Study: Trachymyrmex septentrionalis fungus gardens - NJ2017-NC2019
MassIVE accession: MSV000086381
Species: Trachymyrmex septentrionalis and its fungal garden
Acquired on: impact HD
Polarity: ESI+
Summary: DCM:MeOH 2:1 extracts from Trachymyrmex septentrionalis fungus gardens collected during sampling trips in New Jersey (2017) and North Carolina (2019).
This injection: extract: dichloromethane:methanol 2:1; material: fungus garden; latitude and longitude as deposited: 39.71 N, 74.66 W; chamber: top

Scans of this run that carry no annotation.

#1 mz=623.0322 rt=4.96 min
strong (>30%): 623.0320 540.0040 477.9856
medium (5-30%): 558.0148 541.0071 475.9897 455.9825 415.9662 413.9698 393.9639

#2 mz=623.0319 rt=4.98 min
strong (>30%): 623.0316 540.0042 477.9865
medium (5-30%): 558.0149 475.9902 455.9834 415.9681 413.9709 393.9651 331.9439

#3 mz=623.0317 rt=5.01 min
strong (>30%): 623.0312 558.0145 540.0042 477.9851
medium (5-30%): 475.9892 455.9827 415.9666 413.9698 393.9636 331.9448

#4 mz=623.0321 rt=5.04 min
strong (>30%): 623.0323 558.0148 540.0042 477.9854
medium (5-30%): 475.9908 455.9831 415.9664 413.9710 393.9646 331.9437

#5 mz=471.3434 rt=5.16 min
strong (>30%): 471.3426
medium (5-30%): 426.3399 425.3358 317.2013 271.1938 235.1533 217.1421 189.1442 175.1276 135.0927

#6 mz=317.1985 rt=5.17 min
strong (>30%): 317.1968
medium (5-30%): 315.1431 271.1907 171.0933 161.1089 159.0918 147.0928 121.0768 119.0599 105.0426

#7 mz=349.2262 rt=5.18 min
strong (>30%): 349.2262
medium (5-30%): 195.0815
weak (<5%): 347.2448 235.0775 220.1129

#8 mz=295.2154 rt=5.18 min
strong (>30%): 179.1223 165.1060 151.0893 133.0769 109.0736 107.0579 105.0419 95.0563 93.0408 79.0229

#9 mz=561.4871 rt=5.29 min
strong (>30%): 561.4860
medium (5-30%): 543.4774 463.3759 433.4030 428.3334 419.3791 307.2529 293.2374 121.0755 109.0742

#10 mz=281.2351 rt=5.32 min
strong (>30%): 149.0003 95.0564
medium (5-30%): 147.0924 135.0938 133.0766 109.0750 105.0417 93.0399 91.0231 81.0388

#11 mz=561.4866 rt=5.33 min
strong (>30%): 559.3651 559.3181 545.3464 428.3337 184.0586 137.0716 109.0751
medium (5-30%): 546.3469 429.3311 133.0775

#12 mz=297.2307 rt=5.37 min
strong (>30%): 183.1183
medium (5-30%): 251.2228 184.1223 169.1377 153.1039 135.0927 109.0743 95.0561 93.0399 81.0385

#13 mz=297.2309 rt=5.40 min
strong (>30%): 183.1182 169.1378 153.1047 135.0927 95.0565
medium (5-30%): 251.2223 121.0754 109.0735 107.0580 93.0406

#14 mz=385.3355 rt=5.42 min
strong (>30%): 310.2999 292.2881 268.2864
medium (5-30%): 385.3347 311.2996 269.2909 109.0732 103.0219 97.0716 95.0562

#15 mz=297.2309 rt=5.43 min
strong (>30%): 183.1183 153.1056 135.0930 109.0734 107.0576 95.0563 93.0403 83.0540
medium (5-30%): 169.1383 81.0391

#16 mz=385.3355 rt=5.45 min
strong (>30%): 310.2999 292.2881 268.2868
medium (5-30%): 385.3348 311.2983 269.2906 97.0720 97.0361 95.0562 83.0546

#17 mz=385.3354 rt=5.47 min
strong (>30%): 310.2998 292.2880 268.2867
medium (5-30%): 385.3348 311.2987 269.2899 149.1098 109.0739 97.0717 97.0360

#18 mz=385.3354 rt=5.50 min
strong (>30%): 310.2994 292.2882 268.2867
medium (5-30%): 385.3344 311.2977 269.2904 109.0740 97.0726 97.0354 95.0559

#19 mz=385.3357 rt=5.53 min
strong (>30%): 310.2991 268.2871
medium (5-30%): 385.3348 311.2977 293.2756 292.2878 269.2898 109.0738 107.0572 97.0719

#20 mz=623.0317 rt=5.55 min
strong (>30%): 623.0319 558.0165 540.0046 477.9856
medium (5-30%): 475.9902 455.9838 415.9674 413.9715 393.9643 331.9446

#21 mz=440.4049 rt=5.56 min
strong (>30%): 440.4046 340.3120 283.2512
medium (5-30%): 341.3151 300.2784 284.2541 102.0626
weak (<5%): 301.2831 123.0915 85.0342

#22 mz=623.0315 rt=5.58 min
strong (>30%): 623.0318 558.0143 540.0049 477.9854
medium (5-30%): 475.9901 455.9825 415.9663 413.9705 393.9628 331.9442

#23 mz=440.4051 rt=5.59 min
strong (>30%): 440.4051 340.3124 283.2511
medium (5-30%): 341.3157 300.2789 284.2529 102.0628
weak (<5%): 301.2818 123.0921 95.0558

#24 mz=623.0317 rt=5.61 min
strong (>30%): 623.0328 540.0042 477.9860
medium (5-30%): 558.0146 545.2173 475.9889 455.9832 413.9696 393.9628 331.9429

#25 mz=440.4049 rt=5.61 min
strong (>30%): 440.4048 340.3120 283.2513
medium (5-30%): 341.3151 300.2788 284.2558 123.0908 102.0625
weak (<5%): 145.0768 85.0350

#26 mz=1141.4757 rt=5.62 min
strong (>30%): 1141.4745
weak (<5%): 883.3643 797.3228 711.2863 626.2505 625.2472 539.2102 453.1667 367.1305 281.0882

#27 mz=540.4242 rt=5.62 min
strong (>30%): 340.3120 283.2511
medium (5-30%): 540.4241 366.3271 341.3159 284.2537 123.0910 102.0630
weak (<5%): 342.3178 300.2787

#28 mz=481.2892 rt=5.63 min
strong (>30%): 481.2870
medium (5-30%): 479.2660 479.2244 163.0868 159.0931 133.0761 123.0888 121.0753 102.0639 81.0382

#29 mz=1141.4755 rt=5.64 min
strong (>30%): 1141.4753
weak (<5%): 797.3231 712.2903 711.2858 625.2477 539.2100 453.1706 367.1288 281.0877 155.0478

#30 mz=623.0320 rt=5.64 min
strong (>30%): 623.0322 540.0049 477.9857
medium (5-30%): 558.0161 541.0060 475.9901 455.9830 415.9664 413.9723 393.9641

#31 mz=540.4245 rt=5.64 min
strong (>30%): 340.3119 283.2508
medium (5-30%): 540.4235 341.3162 284.2557 123.0910 102.0626
weak (<5%): 366.3298 342.3169 300.2778

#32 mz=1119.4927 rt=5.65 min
strong (>30%): 241.0922 155.0480
medium (5-30%): 413.1754 345.1453 327.1346 259.1055 173.0610 156.0504
weak (<5%): 431.1862 328.1379

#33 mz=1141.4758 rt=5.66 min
strong (>30%): 1141.4751
weak (<5%): 1055.4371 883.3701 797.3222 711.2855 625.2513 539.2081 453.1691 367.1301 281.0869

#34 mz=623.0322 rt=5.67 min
strong (>30%): 623.0312 558.0145 540.0040 477.9854
medium (5-30%): 475.9897 455.9827 415.9659 413.9716 393.9634 331.9451

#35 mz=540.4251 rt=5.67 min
strong (>30%): 340.3116 283.2508
medium (5-30%): 540.4228 341.3158 284.2550 123.0902 102.0629
weak (<5%): 366.3292 342.3177 300.2760

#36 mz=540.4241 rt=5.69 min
strong (>30%): 340.3126 283.2509
medium (5-30%): 540.4257 366.3296 341.3139 284.2538 123.0914 102.0634
weak (<5%): 300.2784 81.0389

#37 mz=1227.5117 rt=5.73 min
strong (>30%): 1227.5135
weak (<5%): 1225.6472 798.3345 797.3320 625.2466 607.2579 539.2022 453.1656 367.1813 184.0560

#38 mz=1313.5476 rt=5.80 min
strong (>30%): 1313.5491
weak (<5%): 1227.5087 969.4025 883.3613 797.3312 711.2787 293.2042 241.0949 184.0514 155.0481

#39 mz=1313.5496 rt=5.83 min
strong (>30%): 1313.5505
weak (<5%): 969.4026 195.0467 155.0471 133.0784

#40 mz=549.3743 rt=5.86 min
strong (>30%): 549.3757 547.3613
medium (5-30%): 410.3553
weak (<5%): 546.4899 546.3882 546.3461 321.2308 319.2164 251.1159 135.0933

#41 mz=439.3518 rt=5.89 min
strong (>30%): 203.1616 191.1602 189.1444
medium (5-30%): 205.1772 204.1654 149.1097 147.0938 135.0923 133.0766 119.0592

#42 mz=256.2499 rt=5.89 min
strong (>30%): 256.2492
medium (5-30%): 116.0805 102.0630 88.0451
weak (<5%): 158.1311

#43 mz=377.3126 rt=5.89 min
strong (>30%): 377.3139 159.0948 157.0787
medium (5-30%): 251.1662 211.1286 209.1182 171.0983 149.1087 142.0552 95.0564

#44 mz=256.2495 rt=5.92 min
strong (>30%): 256.2491
medium (5-30%): 116.0813 102.0638 88.0450
weak (<5%): 144.1130 135.0543

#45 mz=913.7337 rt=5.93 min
strong (>30%): 481.2899 440.3558 439.3514 412.3631 411.3550 249.1703 203.1631 191.1607
medium (5-30%): 911.5493 189.1453

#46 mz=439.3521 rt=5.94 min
strong (>30%): 203.1619 191.1599 189.1453
medium (5-30%): 205.1769 204.1647 149.1104 147.0940 135.0927 133.0767 109.0736

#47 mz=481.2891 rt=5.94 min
strong (>30%): 481.2880 355.2160
medium (5-30%): 479.3099 356.2199
weak (<5%): 373.2272 357.2239 168.0446

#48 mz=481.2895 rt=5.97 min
strong (>30%): 481.2892 355.2162
medium (5-30%): 479.3093 356.2211
weak (<5%): 373.2273 207.0836 168.0456 166.0718 153.0704 140.0480

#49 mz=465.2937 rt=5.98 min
strong (>30%): 465.2930 368.3448 311.2836
medium (5-30%): 369.3489 328.3106 312.2885 102.0632
weak (<5%): 329.3188 163.1272 123.0900

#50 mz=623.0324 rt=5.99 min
strong (>30%): 623.0323 540.0040 477.9859
medium (5-30%): 565.2464 558.0147 538.2560 475.9894 455.9845 413.9701 393.9635

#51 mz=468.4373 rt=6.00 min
strong (>30%): 468.4383 368.3444 311.2840
medium (5-30%): 369.3477 328.3121 312.2887 102.0630
weak (<5%): 465.3375 465.2948 370.3524

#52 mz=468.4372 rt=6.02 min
strong (>30%): 468.4374 368.3446 311.2842
medium (5-30%): 369.3485 328.3107 312.2877 102.0633
weak (<5%): 370.3490 329.3145 123.0914

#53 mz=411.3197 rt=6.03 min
strong (>30%): 411.3244 269.1783 213.1478 175.0908 159.0945 157.0796 145.0781 135.0916 131.0616 107.0590

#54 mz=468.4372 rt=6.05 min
strong (>30%): 468.4369 368.3448 311.2847
medium (5-30%): 369.3471 328.3107 312.2870 102.0626
weak (<5%): 370.3508 329.3136 85.0340

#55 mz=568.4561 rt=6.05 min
strong (>30%): 369.3477 368.3447
medium (5-30%): 568.4556 394.3618 312.2864 311.2834 123.0916 102.0630
weak (<5%): 370.3479 328.3121

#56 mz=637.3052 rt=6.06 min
strong (>30%): 582.2452 581.2415 525.1771 393.0794
medium (5-30%): 637.3057 583.2478 526.1802 469.1139 337.0144 147.0945

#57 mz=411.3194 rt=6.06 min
strong (>30%): 411.3174 393.3107 199.1325 171.0956 157.0806 145.0773 107.0580 105.0419 104.0425 69.0371

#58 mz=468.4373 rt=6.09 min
strong (>30%): 468.4369 369.3477 368.3447 311.2837
medium (5-30%): 328.3123 312.2872 102.0630
weak (<5%): 370.3545 329.3134 123.0911

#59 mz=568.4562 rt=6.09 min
strong (>30%): 368.3443
medium (5-30%): 568.4548 394.3629 370.3503 369.3482 312.2884 311.2843 123.0910 102.0627
weak (<5%): 124.0943

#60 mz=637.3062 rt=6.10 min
strong (>30%): 582.2449 581.2415 525.1781 393.0795 337.0143
medium (5-30%): 637.3052 526.1805 469.1136 394.0832 147.0938

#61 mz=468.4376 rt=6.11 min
strong (>30%): 468.4359 369.3469 368.3440 311.2838
medium (5-30%): 328.3103 312.2870 102.0629
weak (<5%): 370.3527 329.3137 123.0913

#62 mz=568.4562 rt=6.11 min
strong (>30%): 369.3478 368.3448
medium (5-30%): 568.4543 394.3615 312.2884 311.2843 123.0916 102.0630
weak (<5%): 370.3524 328.3134

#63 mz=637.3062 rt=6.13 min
strong (>30%): 582.2440 581.2423 525.1782 393.0793 337.0148
medium (5-30%): 637.3046 526.1802 469.1140 394.0833 147.0943

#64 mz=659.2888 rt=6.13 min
strong (>30%): 659.2880
medium (5-30%): 657.4073 329.0655
weak (<5%): 357.1932 349.2274 339.1903 335.2101 321.1729 313.2673 184.0528

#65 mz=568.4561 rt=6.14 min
strong (>30%): 568.4551 369.3490 368.3449 311.2834
medium (5-30%): 312.2880 123.0910 102.0631
weak (<5%): 394.3600 370.3557 328.3109

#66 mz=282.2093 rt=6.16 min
strong (>30%): 282.2090 134.0721
medium (5-30%): 211.1178 210.1101 135.0759
weak (<5%): 224.1282 212.1230 106.0380

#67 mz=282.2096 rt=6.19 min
strong (>30%): 282.2096 134.0721
medium (5-30%): 211.1187 210.1120
weak (<5%): 212.1212 170.0750 135.0749

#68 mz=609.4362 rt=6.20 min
strong (>30%): 607.2545 411.3562 393.3436
medium (5-30%): 550.2485 548.2370 547.2331 412.3580 394.3491 184.0544 159.0927

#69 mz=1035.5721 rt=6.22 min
strong (>30%): 1035.5741 1003.5781 1002.5750 969.5732 259.1559
medium (5-30%): 970.5809 694.3676 561.2639 489.2066 260.1596

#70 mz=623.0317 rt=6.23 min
strong (>30%): 623.0318 540.0042 477.9851
medium (5-30%): 558.0155 475.9915 455.9820 415.9662 413.9697 393.9629 331.9443

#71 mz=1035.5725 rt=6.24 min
strong (>30%): 1035.5729 1003.5771 1002.5740 969.5751 259.1550
medium (5-30%): 1004.5756 970.5829 561.2676 489.2048 260.1576

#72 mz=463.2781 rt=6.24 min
strong (>30%): 463.2777 355.2157
medium (5-30%): 356.2182
weak (<5%): 461.3572 461.3022 373.2294 368.3399 357.2228 165.0700

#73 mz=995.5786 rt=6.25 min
strong (>30%): 703.4080 293.1630 259.1558 237.0971
medium (5-30%): 995.5764 704.4114 411.2310 238.1010 219.0855 209.0995

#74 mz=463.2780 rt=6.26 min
strong (>30%): 463.2771 355.2163
medium (5-30%): 356.2183
weak (<5%): 373.2271 357.2215 131.0216

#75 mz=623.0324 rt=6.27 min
strong (>30%): 623.0317 540.0042 477.9847
medium (5-30%): 558.0144 475.9894 455.9836 415.9671 413.9706 393.9634 331.9446

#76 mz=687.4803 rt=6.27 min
strong (>30%): 687.4815 685.4644
medium (5-30%): 561.3761 391.2390 335.2090 319.2149
weak (<5%): 684.4590 375.2400 317.1981 121.0765

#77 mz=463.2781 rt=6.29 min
strong (>30%): 463.2778 355.2162
medium (5-30%): 356.2200
weak (<5%): 461.3549 373.2303 357.2249 168.0451 140.0470 131.0216 95.0554

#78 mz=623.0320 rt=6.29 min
strong (>30%): 623.0316 540.0040 477.9852
medium (5-30%): 558.0134 541.0070 475.9892 455.9836 415.9681 413.9729 393.9639

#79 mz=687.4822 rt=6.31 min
strong (>30%): 687.4807 685.4634
medium (5-30%): 684.4478 573.3732 560.3663 559.3574 391.2367 375.2448 335.2112 319.2133

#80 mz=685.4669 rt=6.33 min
strong (>30%): 685.4669 683.4510
medium (5-30%): 574.3779 573.3736 560.3623 559.3593 391.2376 335.2120 333.1905 319.2150

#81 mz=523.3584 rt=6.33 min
strong (>30%): 523.3597
medium (5-30%): 521.4342 521.3705 521.3297 520.4339 184.0764 149.1102 135.0940
weak (<5%): 267.1045 211.0746

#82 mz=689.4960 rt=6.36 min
strong (>30%): 689.4964 687.4796
medium (5-30%): 686.4656 391.2422 335.2097
weak (<5%): 526.4418 391.2065 336.2140 277.2011 184.0547

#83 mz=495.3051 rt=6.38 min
strong (>30%): 495.3048
medium (5-30%): 493.3805 493.3247 355.2179
weak (<5%): 493.2820 452.3186 451.3091 356.2229 123.0924 81.0378

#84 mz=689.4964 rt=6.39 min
strong (>30%): 689.4982 687.4810
medium (5-30%): 686.4682 391.2384 335.2083 319.2128 227.1117 184.0523
weak (<5%): 375.2439 336.2169

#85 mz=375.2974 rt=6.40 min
strong (>30%): 375.2957 251.1656 250.1577 249.1501 235.1334 157.0794
medium (5-30%): 223.1320 221.1161 211.1306 195.0990

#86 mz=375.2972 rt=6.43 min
strong (>30%): 375.2968 251.1644 250.1566 249.1486 235.1327 209.1149 157.0789
medium (5-30%): 234.1265 223.1321 195.0983

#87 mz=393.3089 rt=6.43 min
strong (>30%): 375.2967 251.1640 250.1560 249.1490 235.1318 223.1314 209.1152 195.0985 157.0790
medium (5-30%): 207.0987

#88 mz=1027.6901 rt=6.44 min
strong (>30%): 605.4547 560.4526 559.4489 477.3695
medium (5-30%): 1027.6888 1025.6593 606.4581 269.2133 255.1964 193.1030

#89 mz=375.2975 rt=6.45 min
strong (>30%): 375.2960 251.1629 250.1556 249.1499 235.1327 195.0996 157.0798
medium (5-30%): 223.1329 209.1151 208.1073

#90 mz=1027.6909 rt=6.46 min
strong (>30%): 1027.6849 605.4555 560.4524 559.4490 477.3681 255.1956
medium (5-30%): 1025.6754 606.4577 478.3709 269.2135

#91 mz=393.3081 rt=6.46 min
strong (>30%): 375.2966 251.1642 250.1560 249.1495 235.1321 223.1322 209.1141 195.0982 157.0790
medium (5-30%): 207.0982

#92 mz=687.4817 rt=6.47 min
strong (>30%): 687.4810 685.4640
medium (5-30%): 684.4552 335.2103 319.2154 184.0539 109.0734
weak (<5%): 409.2576 227.1137 137.0714

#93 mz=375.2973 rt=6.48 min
strong (>30%): 375.2969 251.1633 250.1569 249.1488 235.1335 209.1143 195.0969 157.0786
medium (5-30%): 236.1384 223.1319

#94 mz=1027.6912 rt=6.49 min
strong (>30%): 1027.6912 1025.6808 605.4578 560.4534 559.4492
medium (5-30%): 1024.6667 606.4609 477.3677 269.2136 255.1973

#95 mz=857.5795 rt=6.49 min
strong (>30%): 857.5789 855.5629
medium (5-30%): 854.5677 561.3394 547.3593 259.1547
weak (<5%): 713.4683 669.4714 545.3383 335.2112

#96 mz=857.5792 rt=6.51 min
strong (>30%): 857.5805 855.5613
medium (5-30%): 854.5509 729.4639 561.3366 335.2089 227.1120 184.0539
weak (<5%): 545.3474 170.0988

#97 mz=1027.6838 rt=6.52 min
strong (>30%): 1027.6888 1025.6833 559.4477 477.3672
medium (5-30%): 1024.6737 1023.6636 929.6049 869.5602 605.4584 560.4573

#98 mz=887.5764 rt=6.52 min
strong (>30%): 887.5826 885.5741 884.5913 576.2646 575.2651
medium (5-30%): 559.3600 516.2477 515.2448 259.1543 184.0534

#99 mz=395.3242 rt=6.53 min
strong (>30%): 253.1805 251.1640 211.1318 199.1310 197.1133 185.1123 183.0958 171.0968 159.0938 157.0788

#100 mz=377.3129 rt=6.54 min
strong (>30%): 377.3131 159.0951 157.0791
medium (5-30%): 252.1721 251.1638 183.0958 171.0963 160.0987 158.0826 142.0554
